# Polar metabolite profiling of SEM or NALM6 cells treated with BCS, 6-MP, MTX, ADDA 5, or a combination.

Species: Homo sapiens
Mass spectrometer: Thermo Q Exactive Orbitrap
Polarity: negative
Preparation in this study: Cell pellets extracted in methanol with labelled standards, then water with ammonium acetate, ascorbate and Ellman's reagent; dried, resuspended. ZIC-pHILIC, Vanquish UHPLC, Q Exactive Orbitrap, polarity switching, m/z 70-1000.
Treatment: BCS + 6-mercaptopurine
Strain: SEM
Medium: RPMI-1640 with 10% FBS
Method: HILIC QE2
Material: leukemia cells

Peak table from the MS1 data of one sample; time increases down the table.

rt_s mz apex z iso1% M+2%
389 257.967 1.3e6 - - -
389 277.944 1.2e6 - - -
389 395.000 4.3e5 - - -
389 408.047 4.1e5 - - -
389 306.971 3.1e5 - - -
389 395.008 2.5e5 - - -
389 395.995 2.1e5 - - -
389 408.059 1.9e5 - - -
389 427.940 1.8e5 - - -
389 365.975 1.6e5 - - -
391 112.989 2.4e6 - - -
391 391.033 2.0e6 - - -
391 85.029 1.9e6 - - -
391 272.002 1.6e6 - - -
391 380.986 1.5e6 1 18 -
391 190.037 1.4e6 - - -
391 226.997 1.3e6 - - -
391 102.020 9.0e5 - - -
391 83.025 7.8e5 - - -
391 537.009 5.7e5 - - -
391 587.996 2.4e5 - - -
391 378.970 2.0e5 - - -
391 229.977 1.6e5 - - -
392 105.020 3.9e5 - - -
394 217.021 1.7e6 - - -
394 122.992 1.1e6 - - -
394 379.978 4.5e5 - - -
395 245.972 2.3e6 - - -
395 273.976 2.0e6 1 15 10
395 303.975 1.7e6 1 11 11
395 275.979 1.7e6 - - -
395 351.012 1.1e6 - - -
395 261.981 1.1e6 - - -
395 213.992 1.0e6 - - -
395 232.974 1.0e6 - - -
395 277.943 9.3e5 - - -
395 200.018 9.1e5 - - -
395 726.995 8.9e5 1 28 16
395 233.982 8.5e5 1 12 -
395 198.015 8.4e5 - - -
395 205.987 7.8e5 - - -
395 121.001 7.5e5 - - -
395 242.982 7.2e5 - - -
395 227.005 7.0e5 - - -
395 199.011 7.0e5 - - -
395 812.922 7.0e5 1 45 -
395 255.233 5.9e5 1 17 -
395 245.981 5.7e5 - - -
395 212.076 5.6e5 - - -
395 126.987 5.4e5 - - -
395 245.039 5.4e5 - - -
395 124.995 5.4e5 - - -
395 641.945 5.4e5 1 31 -
395 154.016 5.2e5 - - -
395 625.951 5.1e5 1 23 12
395 164.990 5.0e5 - - -
395 98.743 4.1e5 - - -
395 395.168 4.1e5 - - -
395 135.988 4.1e5 - - -
395 154.964 3.9e5 - - -
395 168.985 3.7e5 - - -
395 151.982 3.5e5 - - -
395 228.979 3.2e5 - - -
395 410.960 3.0e5 - - -
395 261.967 2.9e5 - - -
395 262.988 2.8e5 - - -
395 244.974 2.8e5 - - -
395 108.005 2.8e5 - - -
395 130.089 2.7e5 - - -
395 172.026 2.6e5 - - -
395 261.010 2.6e5 - - -
395 230.982 2.4e5 - - -
395 154.982 2.2e5 - - -
395 337.013 2.2e5 - - -
395 243.990 2.1e5 - - -
395 107.992 2.0e5 - - -
395 154.005 2.0e5 - - -
395 170.996 2.0e5 - - -
395 413.084 2.0e5 - - -
395 185.970 1.9e5 - - -
395 152.986 1.9e5 - - -
395 151.995 1.8e5 - - -
395 256.974 1.8e5 - - -
395 780.949 1.7e5 - - -
397 233.031 1.7e6 - - -
397 272.002 1.1e6 - - -
397 383.047 5.6e5 - - -
397 228.994 2.7e5 - - -
397 136.053 2.3e5 - - -
397 131.038 2.2e5 - - -
398 555.021 9.6e5 1 18 -
399 143.109 1.7e5 - - -
405 245.972 1.2e6 1 6 -
405 175.026 9.5e5 - - -
405 272.002 7.7e5 - - -
405 350.976 7.6e5 1 12 11
405 233.031 7.5e5 - - -
405 134.037 3.8e5 - - -
405 122.037 3.0e5 - - -
405 133.053 2.6e5 - - -
405 227.005 1.9e5 - - -
407 269.039 2.2e6 - - -
407 303.975 1.4e6 1 11 -
407 260.993 1.3e6 1 15 -
407 273.976 1.2e6 1 12 9
407 409.044 1.2e6 - - -
407 275.979 1.1e6 - - -
407 274.000 1.0e6 - - -
407 277.944 9.2e5 - - -
407 261.981 5.6e5 - - -
407 232.974 3.9e5 - - -
407 280.057 3.6e5 - - -
407 233.982 3.6e5 - - -
407 336.020 3.5e5 1 11 -
407 242.982 3.1e5 - - -
407 408.047 2.7e5 - - -
407 321.001 2.7e5 - - -
407 410.960 2.5e5 - - -
407 245.981 2.5e5 - - -
407 408.060 2.0e5 - - -
407 394.756 1.9e5 - - -
407 425.004 1.7e5 - - -
407 262.047 1.6e5 - - -
407 130.042 4.0e5 - - -
407 121.053 3.3e5 - - -
408 283.264 4.9e5 - - -
408 625.951 4.9e5 - - -
408 255.233 4.8e5 - - -
408 641.946 2.9e5 - - -
408 395.174 2.2e5 - - -
408 233.031 5.0e5 - - -
411 226.997 2.1e5 - - -
413 726.996 1.4e6 1 32 14
413 759.972 8.5e5 1 51 -
413 89.024 7.8e5 - - -
413 233.031 5.8e5 - - -
413 87.009 5.4e5 - - -
413 272.002 4.5e5 - - -
413 101.025 4.0e5 - - -
413 177.042 3.8e5 - - -
413 105.020 3.7e5 - - -
413 85.029 3.4e5 - - -
413 75.009 3.2e5 - - -
413 190.037 2.9e5 - - -
413 71.014 1.9e5 - - -
413 83.014 1.7e5 - - -
414 228.013 2.4e6 - - -
414 217.021 2.1e6 1 11 -
414 187.023 7.5e5 1 13 -
414 316.040 4.6e5 1 13 -
414 218.029 2.9e5 - - -
414 139.007 2.1e5 - - -
414 88.004 1.9e5 - - -
415 391.034 2.8e6 1 12 4
415 555.022 2.2e6 1 23 7
415 351.012 2.0e6 1 15 8
415 260.993 2.0e6 - - -
415 276.987 2.0e6 1 11 -
415 367.007 1.2e6 1 15 10
415 382.966 1.2e6 1 15 15
415 409.044 1.2e6 1 10 -
415 586.993 1.1e6 1 23 8
415 537.010 1.0e6 1 19 -
415 246.023 9.6e5 1 19 -
415 426.938 8.9e5 - - -
415 380.987 8.8e5 1 14 10
415 379.979 7.4e5 - - -
415 390.037 7.3e5 - - -
415 625.952 5.2e5 1 29 13
415 323.062 4.5e5 1 11 -
415 394.759 4.2e5 - - -
415 416.947 3.6e5 - - -
415 321.001 3.5e5 - - -
415 436.046 3.3e5 - - -
415 408.047 3.2e5 - - -
415 553.004 3.2e5 1 19 -
415 378.970 3.2e5 - - -
415 261.010 3.0e5 - - -
415 458.903 3.0e5 - - -
415 593.979 2.7e5 - - -
415 295.885 2.5e5 - - -
415 395.169 2.4e5 - - -
415 408.060 2.4e5 - - -
415 594.980 2.3e5 - - -
415 373.022 2.2e5 - - -
415 289.037 2.1e5 - - -
415 349.015 1.9e5 - - -
415 297.883 1.9e5 - - -
415 395.181 1.9e5 - - -
415 262.989 1.8e5 - - -
415 390.050 1.8e5 - - -
415 321.985 1.6e5 - - -
417 245.972 2.1e6 1 8 -
417 255.233 5.6e5 - - -
417 283.264 5.0e5 - - -
417 641.946 4.4e5 - - -
417 232.974 4.2e5 - - -
417 410.960 3.7e5 - - -
417 330.047 2.8e5 - - -
417 261.966 2.4e5 - - -
